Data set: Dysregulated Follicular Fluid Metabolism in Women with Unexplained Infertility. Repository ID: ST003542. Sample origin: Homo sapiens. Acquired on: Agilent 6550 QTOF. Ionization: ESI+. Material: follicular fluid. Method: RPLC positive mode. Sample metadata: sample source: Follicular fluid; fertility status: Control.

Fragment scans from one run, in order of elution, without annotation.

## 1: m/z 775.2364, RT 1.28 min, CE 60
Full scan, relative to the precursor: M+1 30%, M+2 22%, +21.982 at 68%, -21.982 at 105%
157.1255 5
261.0642 8
261.0866 12
270.1107 1
277.0576 8
283.0665 8
297.0168 15
299.0421 100
407.0211 26

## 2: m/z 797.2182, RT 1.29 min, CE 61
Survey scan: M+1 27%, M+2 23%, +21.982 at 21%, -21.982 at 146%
299.0373 100
537.1202 22

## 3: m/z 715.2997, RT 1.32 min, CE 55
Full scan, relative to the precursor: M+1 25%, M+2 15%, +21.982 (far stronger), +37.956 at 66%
131.1147 3
239.1043 100
240.1032 1
283.0673 1

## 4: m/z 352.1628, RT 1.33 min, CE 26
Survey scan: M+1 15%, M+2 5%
112.0987 3
114.0656 95
115.0644 2
128.0933 2
131.1163 11
152.0372 2
221.0959 2
239.1046 100
240.1078 4
283.0671 5

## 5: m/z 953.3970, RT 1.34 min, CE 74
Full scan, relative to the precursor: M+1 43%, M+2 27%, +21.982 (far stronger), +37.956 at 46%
158.1323 42
239.1003 100
261.0821 30
283.0678 43
285.0798 22
409.0092 12
424.9850 24
451.8162 12
521.1546 31

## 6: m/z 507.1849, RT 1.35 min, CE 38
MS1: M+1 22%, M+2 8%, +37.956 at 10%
128.0935 1
157.1318 9
174.0158 1
261.0863 100
262.0895 8
277.0532 1

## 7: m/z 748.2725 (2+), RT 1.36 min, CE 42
261.0857 100
261.5654 2
263.0825 13
279.0539 6
283.0665 12
299.0416 6
403.0234 3
413.0373 2
500.1821 6
645.0850 2
658.0698 5
717.0111 5
868.9224 4

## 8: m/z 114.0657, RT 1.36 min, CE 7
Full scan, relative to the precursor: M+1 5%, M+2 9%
113.1050 1
114.0655 100
114.0894 7

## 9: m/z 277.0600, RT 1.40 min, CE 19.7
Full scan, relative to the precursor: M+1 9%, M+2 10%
103.0391 10
120.9246 9
128.1102 8
132.0975 14
144.0588 24
164.1044 17
175.9681 20
194.1124 14
203.9862 11
212.1205 15
230.1348 27
233.0219 6
242.0930 7
257.0280 11
258.1351 9
259.1374 11
261.0702 17
277.0572 100

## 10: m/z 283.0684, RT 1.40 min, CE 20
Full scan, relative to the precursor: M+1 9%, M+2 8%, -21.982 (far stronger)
109.0477 1
140.9558 2
150.0703 1
157.1311 1
196.0389 1
217.0901 2
219.1065 1
263.0601 2
283.0677 100

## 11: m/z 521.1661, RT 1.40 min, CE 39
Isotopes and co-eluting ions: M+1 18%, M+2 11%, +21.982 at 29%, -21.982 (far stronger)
239.0411 1
240.1042 1
261.0859 10
283.0688 100
284.0706 7
293.0196 1
311.1220 1
519.1451 1

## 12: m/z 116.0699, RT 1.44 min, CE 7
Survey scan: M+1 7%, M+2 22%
115.0526 10
115.0688 3
116.0697 100
116.1098 1

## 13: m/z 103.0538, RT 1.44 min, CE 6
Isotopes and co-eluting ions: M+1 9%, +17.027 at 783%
102.0451 6
103.0538 100

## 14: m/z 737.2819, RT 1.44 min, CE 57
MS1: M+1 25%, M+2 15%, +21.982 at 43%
110.0955 2
230.0543 2
261.0859 100
283.0459 5
283.0664 5
418.9724 1
424.9812 3
543.1418 4

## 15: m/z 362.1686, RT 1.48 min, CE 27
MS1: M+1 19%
114.0655 6
115.0669 1
116.0698 100
117.0731 2

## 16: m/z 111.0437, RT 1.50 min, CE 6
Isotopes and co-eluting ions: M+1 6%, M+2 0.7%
111.0435 100
111.0783 6

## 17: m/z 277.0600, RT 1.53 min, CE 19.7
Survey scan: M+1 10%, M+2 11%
100.0374 27
112.0401 30
121.0625 40
127.0397 42
135.0197 38
143.1177 46
144.0996 49
145.1006 34
159.0885 39
160.9873 40
161.0703 33
165.0651 67
170.0782 31
202.1021 35
212.1218 45
230.1345 100
258.1323 75
259.1327 48

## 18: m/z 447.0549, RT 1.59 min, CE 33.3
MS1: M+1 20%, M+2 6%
109.0140 64
151.0314 30
164.9180 35
175.0041 33
178.9986 19
208.0266 24
225.0864 100
241.0592 40
261.0856 35
262.1007 21
277.0588 23
281.0500 29
283.0545 52
283.1286 40
286.1222 33
302.0977 70
387.1512 22
445.1750 33

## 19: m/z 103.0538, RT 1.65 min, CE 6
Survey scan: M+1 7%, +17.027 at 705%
102.0453 9
102.0903 1
102.1255 1
103.0538 100

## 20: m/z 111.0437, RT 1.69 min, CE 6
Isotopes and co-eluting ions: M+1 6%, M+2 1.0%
110.0700 5
110.9741 1
111.0432 100
111.0675 5
111.0989 1

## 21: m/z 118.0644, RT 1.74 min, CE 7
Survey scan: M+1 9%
103.0543 17
118.0640 100

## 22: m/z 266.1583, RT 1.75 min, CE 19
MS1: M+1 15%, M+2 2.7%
104.1067 64
106.0266 1
113.0572 2
120.0808 1
129.0535 1
130.0642 1
136.0618 1
139.0718 1
145.0533 1
149.0576 2
153.0535 2
158.9261 2
189.0751 1
212.0341 1
220.1325 1
232.0828 1
247.1151 1
266.1583 100

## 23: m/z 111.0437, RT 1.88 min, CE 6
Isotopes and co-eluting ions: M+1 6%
110.0575 1
111.0072 1
111.0437 100
111.0799 5

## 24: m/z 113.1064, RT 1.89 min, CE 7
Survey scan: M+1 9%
112.0470 8
112.0841 2
112.9567 2
113.0406 3
113.0595 5
113.1066 100
113.1489 1

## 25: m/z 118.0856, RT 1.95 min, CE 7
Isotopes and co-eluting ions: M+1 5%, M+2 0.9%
118.0859 100
118.1444 1

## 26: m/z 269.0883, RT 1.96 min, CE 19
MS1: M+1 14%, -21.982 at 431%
100.0352 35
114.0885 42
121.0252 74
126.0912 19
132.9039 100
136.0614 14
172.0045 27
180.9702 46
194.9041 37
210.0482 76
223.1454 11
225.0373 32
227.0795 27
251.0778 24

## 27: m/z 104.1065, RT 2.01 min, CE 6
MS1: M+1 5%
104.1065 100

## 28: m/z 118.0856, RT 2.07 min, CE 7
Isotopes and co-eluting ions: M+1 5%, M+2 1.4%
102.0656 1
118.0856 100

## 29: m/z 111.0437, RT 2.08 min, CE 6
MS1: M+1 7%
110.0698 1
111.0433 100
111.0808 7
111.1219 1

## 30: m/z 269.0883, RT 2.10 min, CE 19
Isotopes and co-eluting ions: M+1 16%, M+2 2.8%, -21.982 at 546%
110.0663 7
112.0959 20
114.0522 22
130.0640 24
132.0781 34
151.0707 18
155.8589 7
164.9173 4
169.8691 17
171.0376 11
181.0729 15
184.0748 11
226.0101 6
227.1267 9
228.0514 9
237.1173 16
252.1219 7
269.0862 100

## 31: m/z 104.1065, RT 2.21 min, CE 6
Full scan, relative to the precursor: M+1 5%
103.0468 1
104.1068 100

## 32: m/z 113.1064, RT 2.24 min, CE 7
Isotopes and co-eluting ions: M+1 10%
112.0476 13
112.0818 4
112.0993 2
113.0218 2
113.0689 7
113.1065 100

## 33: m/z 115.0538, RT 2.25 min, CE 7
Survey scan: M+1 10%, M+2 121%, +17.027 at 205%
113.9622 2
114.0633 6
114.0915 4
114.1100 2
115.0536 100
115.0839 2

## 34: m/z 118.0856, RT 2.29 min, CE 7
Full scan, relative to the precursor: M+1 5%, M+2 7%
117.0574 11
118.0647 19
118.0853 100
118.1603 1

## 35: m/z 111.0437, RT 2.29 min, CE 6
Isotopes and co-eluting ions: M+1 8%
110.0670 3
110.0807 1
110.9741 1
111.0438 100
111.0799 4

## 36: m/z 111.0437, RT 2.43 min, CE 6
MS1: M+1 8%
110.0612 1
111.0436 100
111.0883 3

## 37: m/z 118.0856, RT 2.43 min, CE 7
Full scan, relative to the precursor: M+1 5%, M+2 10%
103.0533 1
118.0856 100

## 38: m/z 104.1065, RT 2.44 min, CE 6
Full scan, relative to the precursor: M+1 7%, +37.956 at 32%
103.0523 6
103.1314 9
104.0704 4
104.1062 100

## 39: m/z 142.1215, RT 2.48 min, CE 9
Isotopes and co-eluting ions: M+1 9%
103.0532 1
115.0543 10
116.0550 1
124.1120 1
142.1214 100

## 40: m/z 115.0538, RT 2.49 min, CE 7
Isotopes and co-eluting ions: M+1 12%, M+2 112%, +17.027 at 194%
101.0829 1
115.0541 100

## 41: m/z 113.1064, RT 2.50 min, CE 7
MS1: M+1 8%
102.0446 1
113.1065 100

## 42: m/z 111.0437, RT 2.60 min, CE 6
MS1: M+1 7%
110.0698 1
111.0438 100
111.0763 1

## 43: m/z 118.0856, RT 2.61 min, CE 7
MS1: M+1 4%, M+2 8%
103.0532 2
118.0855 100

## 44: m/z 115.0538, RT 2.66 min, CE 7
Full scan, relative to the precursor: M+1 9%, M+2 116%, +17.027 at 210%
113.9627 8
114.0640 7
114.0885 2
114.1079 3
114.1256 1
115.0533 100

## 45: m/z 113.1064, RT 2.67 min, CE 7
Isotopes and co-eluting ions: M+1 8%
112.0467 19
112.0743 2
112.9974 2
113.0590 7
113.1067 100

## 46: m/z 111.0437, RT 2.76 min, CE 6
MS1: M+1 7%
111.0440 100
111.0797 6

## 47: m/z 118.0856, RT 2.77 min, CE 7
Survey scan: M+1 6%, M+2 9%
103.0497 1
118.0854 100

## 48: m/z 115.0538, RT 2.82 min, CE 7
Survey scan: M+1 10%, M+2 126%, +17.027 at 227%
113.9622 3
114.0614 5
114.0895 3
114.1110 2
114.1260 2
115.0536 100
115.0987 1

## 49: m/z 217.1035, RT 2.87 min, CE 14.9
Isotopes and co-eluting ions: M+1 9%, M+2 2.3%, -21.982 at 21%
119.0287 1
140.9565 1
141.0089 1
142.1235 2
143.1175 1
145.0740 2
147.0733 2
157.9708 1
158.0703 2
158.9743 1
159.9639 2
162.1103 4
172.0968 1
172.1325 1
183.0758 1
199.0756 1
201.0835 1
217.1033 100

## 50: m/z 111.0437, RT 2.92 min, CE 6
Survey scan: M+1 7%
110.0333 2
111.0182 1
111.0435 100
111.0879 2

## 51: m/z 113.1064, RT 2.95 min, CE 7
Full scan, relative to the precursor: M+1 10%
112.0471 18
112.0761 7
112.9197 1
112.9957 4
113.0603 13
113.1063 100

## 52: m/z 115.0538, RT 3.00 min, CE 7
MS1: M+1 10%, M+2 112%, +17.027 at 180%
113.9630 1
114.0352 1
114.0640 6
114.0922 3
114.1072 5
114.1256 2
114.9830 4
115.0538 100
115.0928 3

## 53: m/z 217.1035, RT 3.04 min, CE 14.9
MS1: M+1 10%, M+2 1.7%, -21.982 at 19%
113.9732 2
114.9844 2
140.9551 2
157.0307 2
158.9742 2
175.0324 1
217.1035 100

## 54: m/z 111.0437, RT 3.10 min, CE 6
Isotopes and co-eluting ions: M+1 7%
111.0434 100
111.0808 3

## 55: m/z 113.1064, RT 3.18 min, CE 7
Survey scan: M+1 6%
112.0460 13
112.0557 6
112.0742 3
112.9567 2
112.9753 3
113.0599 14
113.1067 100

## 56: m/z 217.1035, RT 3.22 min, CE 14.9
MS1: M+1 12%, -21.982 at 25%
101.0234 3
101.0690 3
107.0885 3
111.0402 3
112.9901 11
113.9732 3
114.9831 8
116.9957 7
118.9907 5
129.0714 3
130.0512 11
130.9751 4
158.1149 5
158.9703 5
162.0895 4
175.0739 5
198.1116 3
217.1042 100

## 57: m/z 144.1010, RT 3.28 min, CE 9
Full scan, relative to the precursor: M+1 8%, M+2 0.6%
144.0781 2
144.1011 100
144.1457 2
144.1668 1

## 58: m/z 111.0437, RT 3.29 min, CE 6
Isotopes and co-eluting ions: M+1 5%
110.0351 1
111.0432 100
111.0778 7
111.1049 1

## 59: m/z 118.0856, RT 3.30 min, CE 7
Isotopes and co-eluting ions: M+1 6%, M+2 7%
103.0532 2
118.0855 100

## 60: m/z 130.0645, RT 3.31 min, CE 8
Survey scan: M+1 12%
101.0724 2
102.9966 2
103.0544 6
107.0263 1
112.9681 1
115.0539 1
117.0577 7
128.0463 3
130.0643 100

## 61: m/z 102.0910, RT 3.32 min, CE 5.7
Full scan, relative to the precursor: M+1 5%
102.0532 3
102.0907 100
102.1280 4

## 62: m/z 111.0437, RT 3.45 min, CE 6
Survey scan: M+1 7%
111.0432 100
111.0804 2
111.1378 1

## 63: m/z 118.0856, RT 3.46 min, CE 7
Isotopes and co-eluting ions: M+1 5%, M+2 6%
117.0575 6
118.0640 42
118.0854 100
118.1215 3

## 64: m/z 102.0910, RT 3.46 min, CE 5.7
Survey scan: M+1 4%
102.0528 4
102.0910 100
102.1277 9
102.3157 2

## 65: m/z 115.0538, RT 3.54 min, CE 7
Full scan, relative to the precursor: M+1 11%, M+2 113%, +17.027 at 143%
113.9633 3
114.0718 3
114.0923 8
115.0533 100

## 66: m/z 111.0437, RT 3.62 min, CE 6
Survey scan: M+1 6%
110.0588 2
111.0435 100
111.0791 5
111.1430 1

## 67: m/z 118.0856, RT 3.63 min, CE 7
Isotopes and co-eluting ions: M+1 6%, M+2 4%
117.0567 11
118.0639 30
118.0857 100
118.1187 3
118.1413 1

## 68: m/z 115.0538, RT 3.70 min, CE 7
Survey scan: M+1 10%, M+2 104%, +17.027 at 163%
101.0024 1
115.0538 100

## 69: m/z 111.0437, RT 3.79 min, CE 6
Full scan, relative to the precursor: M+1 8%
110.0808 1
111.0218 1
111.0438 100
111.0790 4

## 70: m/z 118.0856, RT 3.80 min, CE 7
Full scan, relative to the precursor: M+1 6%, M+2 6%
117.0558 8
117.0651 4
117.0913 1
118.0429 1
118.0646 32
118.0857 100
118.1261 1

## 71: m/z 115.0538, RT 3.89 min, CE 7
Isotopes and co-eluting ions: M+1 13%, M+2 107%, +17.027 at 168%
114.0519 4
114.0661 5
114.0920 4
115.0541 100
115.0843 4

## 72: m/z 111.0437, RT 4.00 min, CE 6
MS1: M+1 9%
111.0438 100
111.0803 5

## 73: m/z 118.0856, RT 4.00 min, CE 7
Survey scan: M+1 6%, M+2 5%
117.0560 5
118.0639 19
118.0857 100
118.1306 1
118.1450 1

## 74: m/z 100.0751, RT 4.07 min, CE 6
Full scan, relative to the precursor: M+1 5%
100.0213 4
100.0387 2
100.0750 100
100.1146 2
